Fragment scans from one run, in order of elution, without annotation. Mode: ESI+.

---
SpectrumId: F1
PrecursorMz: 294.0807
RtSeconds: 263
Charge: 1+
mass: [56.9650, 84.9596, 178.0476, 179.0538, 196.0585, 197.0648, 219.0749, 220.0819, 221.0891, 247.0690, 248.0769, 248.9006, 265.0795, 266.0858, 267.0890, 283.0897, 284.0961, 294.0808]
intensity: [62, 61, 74, 62, 58, 51, 41, 55, 37, 46, 89, 31, 369, 999, 48, 125, 343, 61]

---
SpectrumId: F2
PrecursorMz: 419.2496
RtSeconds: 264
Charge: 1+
mass: [148.1048, 149.0786, 150.0850, 151.0911, 191.0894, 192.0955, 193.1016, 194.1048, 210.1283, 211.1308]
intensity: [35, 62, 196, 89, 247, 999, 494, 33, 685, 46]

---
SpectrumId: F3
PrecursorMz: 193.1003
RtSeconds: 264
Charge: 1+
mass: [84.9598, 123.0956, 124.0998, 148.1050, 149.1106, 150.0852, 150.1155, 151.0909, 152.0942, 175.0878]
intensity: [40, 51, 110, 46, 35, 106, 183, 298, 999, 46]

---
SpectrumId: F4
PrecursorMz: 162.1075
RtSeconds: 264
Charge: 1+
mass: [70.9416, 84.9596, 88.9524, 98.9865, 102.9690, 116.9986, 120.0756, 120.9794, 121.0834, 130.9629, 132.0773, 133.0838, 134.0914, 135.0985, 136.1057, 144.0773, 145.0838, 146.0904, 148.9727, 162.1088]
intensity: [15, 424, 21, 26, 123, 20, 14, 34, 15, 14, 32, 77, 88, 428, 394, 42, 54, 17, 28, 999]

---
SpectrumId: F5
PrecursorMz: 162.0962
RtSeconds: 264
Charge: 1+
mass: [55.9346, 56.9424, 72.9371, 74.9527, 86.9527, 88.9683, 90.9476, 99.9349, 100.9319, 102.9475, 104.9633, 105.9349, 117.9475, 118.9424, 119.0185, 122.0896, 122.9738, 123.0963, 132.9581, 133.0842, 134.0896, 135.0960, 136.1057, 137.1117, 145.0835, 146.0898, 147.0966, 150.9690]
intensity: [51, 126, 219, 223, 130, 535, 201, 98, 55, 78, 983, 251, 64, 187, 56, 98, 99, 140, 347, 75, 132, 62, 753, 999, 119, 126, 77, 208]

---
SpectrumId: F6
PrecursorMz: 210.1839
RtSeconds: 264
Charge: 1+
mass: [122.0899, 147.0984, 148.1057, 149.0787, 149.1113, 150.0850, 151.0910, 163.1173, 164.1230, 191.0890, 192.0953, 193.1015]
intensity: [49, 32, 84, 129, 38, 501, 267, 47, 50, 275, 999, 488]

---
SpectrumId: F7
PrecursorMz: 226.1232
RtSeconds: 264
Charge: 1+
mass: [134.0902, 135.0961, 136.0693, 161.1038, 162.0836, 163.0906, 179.1114, 180.1177, 181.1240, 226.1230]
intensity: [115, 65, 78, 49, 254, 134, 534, 999, 36, 600]

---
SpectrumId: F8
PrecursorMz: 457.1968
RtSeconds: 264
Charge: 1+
mass: [56.9649, 178.0470, 179.0529, 196.0577, 197.0645, 219.0737, 220.0810, 221.0890, 222.0937, 247.0694, 248.0746, 249.0813, 264.0749, 265.0790, 266.0853, 267.0909, 283.0894, 284.0958, 285.0997, 320.0867, 321.0920, 322.0974, 411.1672, 412.1737, 438.1568, 439.1634, 440.1679, 455.1830]
intensity: [68, 83, 65, 63, 47, 80, 68, 52, 36, 86, 133, 39, 64, 638, 999, 317, 189, 307, 103, 39, 78, 55, 114, 96, 109, 115, 47, 147]

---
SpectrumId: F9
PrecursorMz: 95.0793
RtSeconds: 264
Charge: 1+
mass: [67.0544, 68.0572, 95.0786]
intensity: [124, 44, 999]

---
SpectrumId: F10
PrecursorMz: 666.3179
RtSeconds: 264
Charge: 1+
mass: [178.0469, 191.0882, 192.0958, 193.1012, 210.1285, 219.0722, 247.0717, 248.0734, 249.0839, 264.0745, 265.0793, 266.0858, 267.0919, 283.0906, 284.0975, 285.1010, 320.0796, 321.0936, 322.1007, 411.1716, 412.1776, 438.1572, 439.1611, 440.1649, 455.1800, 456.1896, 457.1953, 458.2008]
intensity: [44, 65, 238, 160, 198, 48, 103, 138, 49, 52, 519, 876, 284, 155, 246, 57, 40, 78, 46, 85, 87, 89, 98, 90, 194, 817, 999, 147]

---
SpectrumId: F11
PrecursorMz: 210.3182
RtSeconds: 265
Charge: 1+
mass: [122.0903, 148.1053, 149.0785, 149.1111, 150.0849, 151.0908, 163.1162, 164.1234, 191.0889, 192.0952, 193.1012, 194.1045]
intensity: [44, 88, 130, 44, 510, 250, 40, 46, 258, 999, 519, 31]

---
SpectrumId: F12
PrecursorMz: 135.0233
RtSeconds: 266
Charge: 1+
mass: [84.9596, 102.9700]
intensity: [999, 43]

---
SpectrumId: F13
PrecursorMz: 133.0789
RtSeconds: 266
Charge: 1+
mass: [84.9596, 102.9701, 120.9809]
intensity: [999, 153, 36]

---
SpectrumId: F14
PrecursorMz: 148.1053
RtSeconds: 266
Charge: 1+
mass: [84.9596, 111.0230, 121.0842, 122.0902]
intensity: [999, 53, 308, 528]

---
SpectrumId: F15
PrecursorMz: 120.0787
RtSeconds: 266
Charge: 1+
mass: [84.9597, 88.9528, 102.9704, 111.0236]
intensity: [999, 41, 80, 61]

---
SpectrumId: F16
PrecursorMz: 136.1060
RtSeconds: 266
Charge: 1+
mass: [72.9369, 84.9594, 85.9629, 86.9543, 90.9467, 91.0538, 104.9632, 118.0720, 120.0761, 121.0817, 136.1056]
intensity: [24, 35, 31, 17, 18, 22, 33, 23, 55, 24, 999]

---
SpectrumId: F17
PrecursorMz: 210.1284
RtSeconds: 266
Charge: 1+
mass: [122.0899, 147.0996, 148.1060, 149.0794, 149.1089, 150.0849, 151.0916, 163.1166, 164.1236, 191.0889, 192.0954, 193.1012, 210.1297]
intensity: [40, 36, 70, 130, 30, 472, 211, 51, 57, 282, 999, 473, 35]

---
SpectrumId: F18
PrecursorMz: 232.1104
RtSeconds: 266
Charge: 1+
mass: [84.9598, 96.0059, 97.0121, 156.9926, 158.9286, 183.9132, 186.0825, 187.0285, 214.0776, 215.0840, 217.9547, 232.1098]
intensity: [51, 70, 73, 38, 40, 157, 57, 43, 96, 74, 65, 999]

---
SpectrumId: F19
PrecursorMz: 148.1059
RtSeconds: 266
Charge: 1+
mass: [84.9596, 102.9697, 106.9919, 111.0231, 121.0827, 125.0026, 148.1055]
intensity: [999, 87, 41, 61, 134, 32, 669]

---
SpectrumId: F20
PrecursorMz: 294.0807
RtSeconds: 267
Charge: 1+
mass: [56.9650, 84.9597, 174.8997, 178.0479, 179.0508, 192.9098, 196.0584, 208.8831, 218.8682, 219.0717, 220.0816, 220.9061, 226.8922, 230.8893, 236.8767, 238.9136, 247.0729, 248.0765, 248.9007, 250.8904, 254.8874, 265.0783, 266.0858, 266.9102, 268.9047, 279.9236, 283.0905, 284.0960]
intensity: [67, 229, 98, 82, 48, 136, 57, 46, 81, 48, 61, 75, 62, 50, 90, 44, 69, 74, 374, 82, 118, 318, 999, 284, 86, 155, 102, 368]

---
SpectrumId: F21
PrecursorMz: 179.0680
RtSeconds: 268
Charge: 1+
mass: [56.9423, 72.9370, 74.9526, 84.9596, 88.9516, 90.9479, 102.9703, 103.9392, 104.9636, 108.9582, 116.9741, 118.9426, 119.0177, 121.9497, 122.9738, 132.9583, 132.9702, 132.9986, 136.9532, 146.9939, 147.0219, 147.9655, 150.9680, 151.0085, 159.0127, 164.9479, 164.9781, 179.0643]
intensity: [71, 167, 95, 328, 63, 359, 65, 138, 402, 62, 91, 239, 200, 90, 163, 220, 130, 76, 287, 124, 105, 141, 267, 65, 158, 129, 61, 999]

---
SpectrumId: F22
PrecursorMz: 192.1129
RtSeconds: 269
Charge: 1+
mass: [58.0655, 84.9596, 98.9862, 102.9700, 103.9393, 120.9807, 121.9502, 134.9949, 135.0440, 135.0956, 144.9937, 147.9657, 148.9753, 150.1164, 151.0905, 152.0940, 163.0030, 163.0907, 165.9760, 166.9865]
intensity: [34, 999, 33, 175, 67, 51, 38, 68, 210, 60, 62, 106, 147, 32, 50, 177, 133, 54, 61, 54]

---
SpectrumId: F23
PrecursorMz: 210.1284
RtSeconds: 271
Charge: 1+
mass: [122.0904, 147.0986, 148.1055, 149.0787, 149.1111, 150.0851, 151.0908, 163.1167, 164.1240, 191.0894, 192.0954, 193.1012]
intensity: [35, 31, 78, 121, 33, 468, 215, 56, 41, 278, 999, 463]

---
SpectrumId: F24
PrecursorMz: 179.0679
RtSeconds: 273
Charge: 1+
mass: [72.9371, 74.9524, 84.9598, 86.9545, 88.9517, 90.9476, 102.9698, 103.9386, 104.9631, 118.9423, 119.0176, 121.9510, 122.9729, 124.9741, 132.9582, 132.9698, 132.9986, 136.9534, 146.9705, 146.9944, 147.0208, 147.9655, 150.9676, 151.0086, 159.0136, 164.9474, 165.9765, 179.0641]
intensity: [168, 88, 244, 77, 61, 338, 54, 112, 397, 213, 206, 61, 140, 56, 172, 144, 60, 245, 51, 82, 98, 118, 271, 51, 138, 107, 79, 999]

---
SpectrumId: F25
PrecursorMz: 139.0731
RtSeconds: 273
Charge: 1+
mass: [74.0964, 84.9596, 88.9525, 96.0784, 97.0646, 102.9699, 106.9633, 111.0233, 114.0893, 120.9811, 124.9741, 125.0394]
intensity: [781, 999, 419, 34, 32, 175, 84, 96, 170, 71, 37, 37]

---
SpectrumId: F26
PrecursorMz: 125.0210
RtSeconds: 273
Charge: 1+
mass: [78.9970, 88.9525, 92.9484, 93.0128, 97.0071, 97.0765, 111.0232]
intensity: [39, 140, 51, 95, 175, 38, 999]

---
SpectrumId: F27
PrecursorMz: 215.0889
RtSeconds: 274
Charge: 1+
mass: [74.0962, 84.9596, 126.8265, 132.9031, 141.0006, 142.0035, 144.9973, 154.9426, 158.0267, 158.9258, 159.0301, 168.9272, 169.0144, 172.9524, 182.9030, 186.9354, 186.9901, 187.0234, 200.9503, 205.0396, 215.0881]
intensity: [75, 97, 38, 144, 58, 111, 69, 52, 41, 42, 70, 58, 41, 49, 212, 77, 50, 229, 91, 89, 999]

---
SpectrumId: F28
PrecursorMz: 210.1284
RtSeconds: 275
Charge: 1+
mass: [122.0897, 145.9677, 148.1056, 149.0787, 149.1108, 150.0850, 150.9688, 151.0399, 151.0912, 163.1168, 163.9769, 164.1244, 191.0892, 192.0954, 193.1015]
intensity: [35, 46, 74, 129, 33, 462, 32, 39, 215, 49, 39, 45, 246, 999, 465]

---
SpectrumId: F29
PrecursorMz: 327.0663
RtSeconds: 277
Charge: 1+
mass: [98.9842, 174.9920, 194.9981, 213.0082, 214.0113, 327.0659]
intensity: [163, 45, 46, 999, 38, 768]

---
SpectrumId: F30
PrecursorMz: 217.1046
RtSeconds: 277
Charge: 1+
mass: [84.9592, 129.0704, 141.0220, 144.9975, 154.9957, 159.0336, 160.9156, 173.0055, 183.9103, 185.0085, 186.9689, 189.0011, 189.0431, 198.9853, 199.0226, 202.9645, 203.0184, 204.0210, 217.1042]
intensity: [33, 23, 26, 20, 20, 18, 20, 56, 15, 154, 26, 68, 37, 16, 28, 56, 449, 19, 999]

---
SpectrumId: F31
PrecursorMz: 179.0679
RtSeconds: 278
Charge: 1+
mass: [56.9423, 72.9367, 74.9524, 84.9596, 86.9533, 90.9476, 103.9384, 104.9631, 116.9765, 118.9424, 119.0188, 121.9485, 122.9737, 123.9675, 132.9589, 132.9971, 136.9523, 146.9709, 146.9947, 147.0224, 147.9660, 150.9689, 151.0083, 159.0132, 160.9620, 164.9481, 165.9764, 179.0666]
intensity: [23, 46, 44, 109, 25, 82, 39, 117, 23, 102, 57, 25, 35, 20, 100, 22, 72, 26, 28, 38, 43, 74, 19, 43, 25, 31, 20, 999]

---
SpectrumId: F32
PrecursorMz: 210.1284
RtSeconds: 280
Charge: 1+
mass: [84.9597, 122.0900, 132.9585, 145.9663, 148.1051, 149.0792, 150.0850, 150.9686, 151.0386, 151.0912, 163.1167, 163.9756, 164.1244, 177.9664, 191.0894, 192.0955, 193.1013]
intensity: [40, 47, 41, 66, 82, 113, 429, 51, 72, 180, 36, 77, 50, 38, 251, 999, 462]

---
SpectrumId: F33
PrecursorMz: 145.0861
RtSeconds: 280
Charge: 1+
mass: [56.9649, 84.9597, 98.9866, 102.9702, 116.9972, 120.9808, 130.9825, 135.0077]
intensity: [44, 999, 164, 183, 178, 47, 54, 170]

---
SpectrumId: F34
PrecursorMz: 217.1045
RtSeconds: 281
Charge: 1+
mass: [80.9485, 84.9592, 130.0334, 141.0241, 144.9979, 154.9948, 159.0341, 160.9152, 170.9888, 173.0060, 183.9119, 185.0076, 186.9680, 188.9236, 189.0005, 199.0226, 202.9643, 203.0173, 204.0168, 217.1046]
intensity: [14, 48, 15, 14, 15, 31, 17, 21, 27, 56, 18, 142, 36, 27, 86, 35, 57, 467, 23, 999]

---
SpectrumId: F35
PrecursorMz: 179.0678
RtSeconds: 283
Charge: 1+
mass: [56.9422, 72.9370, 74.9526, 84.9595, 86.9549, 88.9522, 90.9476, 102.9703, 103.9388, 104.9631, 118.9422, 119.0178, 121.9499, 122.9735, 124.9733, 132.9585, 132.9981, 136.9527, 146.9937, 147.0198, 147.9663, 150.9677, 159.0125, 160.9618, 164.9483, 165.0054, 165.9770, 179.0648]
intensity: [82, 135, 70, 290, 77, 78, 287, 52, 79, 310, 230, 166, 72, 107, 56, 191, 68, 217, 76, 100, 103, 228, 119, 68, 80, 68, 90, 999]

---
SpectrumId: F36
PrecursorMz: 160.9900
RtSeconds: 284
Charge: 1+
mass: [80.9451, 84.9596, 88.0214, 92.9497, 96.9375, 98.9582, 103.9397, 114.9483, 115.0145, 116.0528, 116.9653, 118.9609, 119.0302, 121.9503, 127.0343, 129.0306, 130.9818, 131.9535, 132.9568, 132.9774, 133.0251, 133.0651, 144.9993, 146.9729, 146.9933, 147.0226, 150.9805, 159.0134]
intensity: [119, 89, 107, 135, 437, 101, 64, 279, 427, 55, 241, 72, 79, 67, 183, 335, 105, 68, 412, 145, 70, 74, 119, 264, 869, 164, 62, 999]

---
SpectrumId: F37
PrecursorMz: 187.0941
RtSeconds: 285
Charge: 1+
mass: [80.9451, 88.0215, 98.9551, 106.9439, 108.9595, 113.0188, 116.9661, 122.9298, 130.9817, 131.9530, 140.9398, 141.0138, 144.0139, 144.9604, 144.9972, 146.9766, 154.9850, 159.0130, 159.9849, 172.9919, 173.9929, 187.0935]
intensity: [246, 57, 79, 55, 65, 64, 367, 33, 160, 143, 66, 139, 59, 97, 360, 64, 123, 51, 183, 999, 77, 775]

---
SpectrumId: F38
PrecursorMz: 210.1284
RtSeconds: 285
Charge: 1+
mass: [84.9595, 90.9471, 105.9352, 122.0898, 127.9554, 132.9587, 137.1109, 145.9661, 148.1056, 149.0789, 149.1088, 149.9607, 150.0850, 150.9683, 151.0391, 151.0911, 159.9816, 163.9771, 164.1228, 177.9641, 177.9940, 179.0663, 191.0888, 192.0960, 193.1015]
intensity: [81, 58, 37, 33, 42, 32, 32, 103, 78, 114, 36, 64, 469, 56, 104, 213, 32, 115, 39, 76, 41, 41, 227, 999, 389]

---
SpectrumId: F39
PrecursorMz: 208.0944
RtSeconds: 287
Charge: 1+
mass: [84.9597, 98.9870, 99.9603, 102.9698, 116.9983, 144.9933, 147.9662, 148.0781, 149.0126, 149.0605, 162.9640, 163.0028, 165.9770, 177.0084, 179.9564, 181.0093, 191.0896, 192.0959, 193.9720, 208.0948]
intensity: [999, 94, 33, 140, 55, 218, 64, 38, 86, 82, 45, 515, 35, 55, 58, 43, 52, 62, 75, 412]

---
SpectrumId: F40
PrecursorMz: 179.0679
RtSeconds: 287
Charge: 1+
mass: [56.9425, 72.9372, 74.9525, 84.9598, 86.9547, 90.9477, 102.9700, 103.9392, 104.9630, 108.9582, 118.9429, 119.0180, 121.9494, 122.9732, 124.9739, 132.9584, 132.9988, 136.9534, 146.9707, 146.9935, 147.0205, 147.9657, 148.9634, 150.9689, 159.0126, 165.0046, 165.9762, 179.0642]
intensity: [58, 134, 95, 261, 88, 311, 64, 71, 284, 63, 216, 189, 71, 136, 56, 202, 65, 203, 64, 86, 99, 97, 65, 238, 117, 76, 59, 999]

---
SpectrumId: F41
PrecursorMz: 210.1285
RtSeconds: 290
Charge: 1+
mass: [84.9598, 90.9477, 104.9637, 105.9351, 127.9560, 132.9579, 145.9671, 148.1059, 149.0791, 149.9616, 150.0852, 150.9691, 151.0390, 151.0914, 159.9828, 163.1156, 163.9474, 163.9767, 164.1258, 167.9734, 168.9473, 177.9644, 177.9966, 179.0691, 181.9885, 191.0897, 192.0962, 193.1008]
intensity: [101, 60, 45, 64, 40, 57, 201, 72, 106, 50, 412, 101, 150, 194, 47, 41, 41, 202, 38, 36, 51, 111, 54, 53, 47, 274, 999, 428]

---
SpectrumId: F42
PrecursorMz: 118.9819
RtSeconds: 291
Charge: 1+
mass: [56.9424, 68.9823, 72.9371, 74.0129, 86.9547, 86.9928, 88.9687, 90.9478, 91.0548, 92.0483, 101.1152, 102.0907, 102.9474, 104.9488, 104.9632, 105.0033, 108.9581]
intensity: [363, 506, 384, 84, 390, 713, 99, 438, 131, 92, 194, 509, 332, 150, 972, 999, 102]

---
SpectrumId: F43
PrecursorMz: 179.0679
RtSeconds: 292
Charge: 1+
mass: [72.9371, 74.9526, 84.9595, 86.9551, 88.9521, 90.9473, 102.9703, 103.9386, 104.9632, 116.9754, 118.9429, 119.0178, 121.9495, 122.9743, 132.9582, 133.9795, 136.9523, 146.9946, 147.0211, 147.9670, 150.9683, 151.0090, 159.0117, 160.9629, 164.9491, 165.0056, 165.9749, 179.0645]
intensity: [120, 95, 279, 76, 60, 277, 54, 105, 383, 51, 200, 160, 56, 156, 218, 50, 223, 101, 85, 130, 220, 61, 130, 58, 93, 70, 71, 999]

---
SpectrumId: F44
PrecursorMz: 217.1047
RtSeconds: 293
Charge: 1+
mass: [80.9476, 84.9593, 129.0707, 144.9965, 154.9951, 160.9151, 166.9991, 170.9151, 170.9892, 173.0058, 183.9128, 185.0068, 186.9700, 187.0191, 189.0009, 189.0430, 198.9860, 199.0219, 202.9638, 203.0168, 217.1042]
intensity: [19, 55, 26, 22, 43, 19, 19, 17, 25, 94, 17, 191, 32, 20, 111, 46, 18, 41, 80, 551, 999]

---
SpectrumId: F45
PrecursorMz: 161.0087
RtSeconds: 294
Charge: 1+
mass: [80.9450, 84.9599, 88.0213, 92.9491, 96.9375, 98.9590, 103.9394, 114.9480, 115.0146, 116.0524, 116.9652, 118.9612, 119.0310, 121.9497, 127.0344, 129.0307, 130.9810, 131.9531, 132.9570, 132.9806, 133.0259, 133.0645, 144.9980, 146.9730, 146.9935, 147.0228, 159.0132, 161.0104]
intensity: [107, 111, 93, 132, 465, 132, 92, 280, 478, 85, 274, 95, 90, 107, 240, 447, 152, 107, 471, 156, 84, 92, 138, 288, 887, 195, 999, 480]

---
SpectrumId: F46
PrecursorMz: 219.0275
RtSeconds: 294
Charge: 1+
mass: [84.9593, 103.0061, 147.0327, 154.9394, 156.9910, 165.0436, 172.9538, 173.0127, 175.0011, 186.9979, 190.9950, 191.0581, 203.1431, 204.9665, 205.0109, 209.0701]
intensity: [50, 49, 150, 39, 37, 59, 76, 31, 165, 149, 162, 330, 48, 33, 999, 52]

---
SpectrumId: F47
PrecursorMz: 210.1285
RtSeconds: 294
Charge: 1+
mass: [84.9594, 90.9475, 104.9638, 105.9346, 118.9432, 122.0900, 127.9557, 132.9586, 145.9659, 148.1058, 149.0784, 149.9620, 150.0849, 150.9688, 151.0394, 151.0908, 163.9433, 163.9759, 164.9483, 168.9480, 177.9661, 177.9958, 179.0669, 181.9904, 191.0887, 192.0961, 193.1013, 196.9217]
intensity: [128, 70, 72, 79, 50, 49, 86, 122, 239, 69, 106, 88, 408, 137, 239, 189, 51, 298, 54, 50, 137, 76, 98, 56, 212, 999, 338, 55]

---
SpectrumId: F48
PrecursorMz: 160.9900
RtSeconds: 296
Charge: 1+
mass: [80.9446, 84.9597, 88.0219, 92.9493, 96.9375, 98.9580, 103.9389, 113.0188, 114.9485, 115.0144, 116.0526, 116.9654, 118.9619, 127.0343, 129.0302, 130.9812, 131.9532, 132.9569, 132.9776, 133.0253, 133.0653, 144.9768, 144.9985, 146.9730, 146.9936, 147.0224, 156.9975, 159.0133]
intensity: [129, 67, 116, 122, 471, 125, 70, 66, 351, 420, 72, 253, 89, 195, 438, 144, 75, 447, 165, 94, 99, 56, 107, 269, 873, 165, 64, 999]

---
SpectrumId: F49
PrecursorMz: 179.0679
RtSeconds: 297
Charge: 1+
mass: [72.9369, 74.9522, 84.9596, 86.9541, 88.9516, 90.9479, 103.9389, 104.9632, 116.9756, 118.9431, 119.0186, 122.9734, 124.9744, 132.9584, 132.9979, 136.9526, 146.9706, 146.9940, 147.0192, 147.9657, 148.9645, 150.9677, 151.0089, 159.0122, 164.9481, 165.0054, 165.9756, 179.0642]
intensity: [171, 88, 270, 55, 58, 243, 102, 293, 60, 219, 181, 92, 60, 215, 58, 170, 53, 73, 81, 125, 54, 191, 55, 136, 57, 67, 62, 999]

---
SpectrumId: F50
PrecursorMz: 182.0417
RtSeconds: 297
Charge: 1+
mass: [55.9346, 71.9293, 72.9370, 84.9596, 85.9631, 88.9682, 89.9398, 90.9476, 102.9474, 102.9702, 104.9632, 105.9347, 107.9504, 108.9584, 118.9424, 120.9578, 122.9740, 123.9453, 125.9610, 132.9029, 132.9578, 135.9420, 136.9522, 137.9602, 149.9604, 150.9684, 163.9759, 167.9714]
intensity: [228, 297, 368, 636, 213, 76, 308, 605, 250, 100, 589, 999, 302, 175, 136, 113, 229, 595, 281, 88, 167, 70, 110, 74, 960, 344, 82, 552]

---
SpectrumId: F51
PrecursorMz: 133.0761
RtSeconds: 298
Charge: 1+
mass: [56.9424, 68.9821, 72.9373, 74.9525, 86.9525, 86.9926, 88.0210, 88.9683, 90.9473, 102.9472, 104.9633, 105.0036, 118.9428, 119.0192, 122.9737, 133.0759]
intensity: [102, 26, 49, 61, 31, 25, 12, 32, 86, 27, 124, 24, 55, 40, 20, 999]

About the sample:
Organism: Mus musculus
Instrument: Q Exactive HF
Material: pancreatic islets
Project: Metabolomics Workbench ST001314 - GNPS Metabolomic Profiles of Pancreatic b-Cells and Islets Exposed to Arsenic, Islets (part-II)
